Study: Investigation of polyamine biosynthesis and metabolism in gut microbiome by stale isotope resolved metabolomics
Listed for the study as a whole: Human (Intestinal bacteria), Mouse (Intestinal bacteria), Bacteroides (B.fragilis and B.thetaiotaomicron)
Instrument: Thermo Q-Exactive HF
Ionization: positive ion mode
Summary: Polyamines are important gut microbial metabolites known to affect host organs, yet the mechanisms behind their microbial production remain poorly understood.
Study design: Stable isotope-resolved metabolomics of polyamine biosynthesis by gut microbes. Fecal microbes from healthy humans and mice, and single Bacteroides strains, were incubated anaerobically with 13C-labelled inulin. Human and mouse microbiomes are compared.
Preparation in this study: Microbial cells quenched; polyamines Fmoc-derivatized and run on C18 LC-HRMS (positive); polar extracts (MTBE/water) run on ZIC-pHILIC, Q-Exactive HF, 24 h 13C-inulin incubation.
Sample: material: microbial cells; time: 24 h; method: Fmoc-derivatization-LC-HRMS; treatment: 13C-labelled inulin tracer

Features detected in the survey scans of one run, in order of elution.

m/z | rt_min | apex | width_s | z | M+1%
101.0236 | 1.14 | 2.4e6 | 2 | - | -
101.0964 | 1.14 | 1.7e6 | 22 | - | -
203.1387 | 1.14 | 1.5e6 | 5 | - | -
234.0844 | 1.14 | 1.3e6 | 4 | - | -
590.0156 | 1.14 | 8.9e5 | 2 | - | -
212.1026 | 1.14 | 7.1e5 | 5 | - | -
192.0774 | 1.14 | 6.2e5 | 5 | - | -
252.0473 | 1.14 | 6.0e5 | 3 | - | -
251.1497 | 1.14 | 2.6e6 | 5 | - | -
136.0213 | 1.14 | 2.0e6 | 1 | - | -
296.0984 | 1.14 | 1.3e6 | 5 | 1 | 15
122.0964 | 1.14 | 7.3e5 | 5 | - | -
273.1311 | 1.14 | 6.0e5 | 4 | - | -
305.0554 | 1.14 | 5.3e5 | 4 | - | -
189.1231 | 1.15 | 1.8e6 | 5 | - | -
224.1276 | 1.15 | 5.9e5 | 11 | - | -
199.1074 | 1.15 | 1.3e6 | 5 | - | -
224.0624 | 1.15 | 9.0e5 | 316 | - | -
149.0447 | 1.15 | 7.2e5 | 10 | - | -
87.0445 | 1.16 | 2.4e6 | 4 | 1 | 6
121.1012 | 1.16 | 1.2e6 | 23 | - | -
225.0425 | 1.16 | 6.8e5 | 272 | - | -
155.0812 | 1.17 | 3.0e6 | 5 | 1 | 8
281.0506 | 1.17 | 1.3e6 | 380 | - | -
108.0527 | 1.17 | 1.1e6 | 95 | - | -
81.0704 | 1.17 | 2.4e6 | 3 | - | -
91.0394 | 1.17 | 2.0e6 | 11 | - | -
217.1543 | 1.17 | 1.6e6 | 5 | 1 | 13
109.1013 | 1.17 | 6.9e5 | 49 | - | -
251.0691 | 1.17 | 6.2e5 | 5 | - | -
107.0857 | 1.17 | 5.2e5 | 41 | - | -
267.0769 | 1.18 | 2.4e6 | 5 | 1 | 12
86.0605 | 1.18 | 2.3e6 | 4 | - | -
135.1166 | 1.18 | 1.6e6 | 11 | - | -
173.0781 | 1.18 | 6.5e5 | 4 | - | -
250.1280 | 1.18 | 1.5e6 | 4 | 1 | 12
243.1825 | 1.18 | 1.1e6 | 5 | 2 | 28
162.9975 | 1.18 | 7.3e5 | 4 | - | -
277.1266 | 1.19 | 2.4e6 | 4 | 1 | 12
189.1119 | 1.19 | 5.5e5 | 5 | - | -
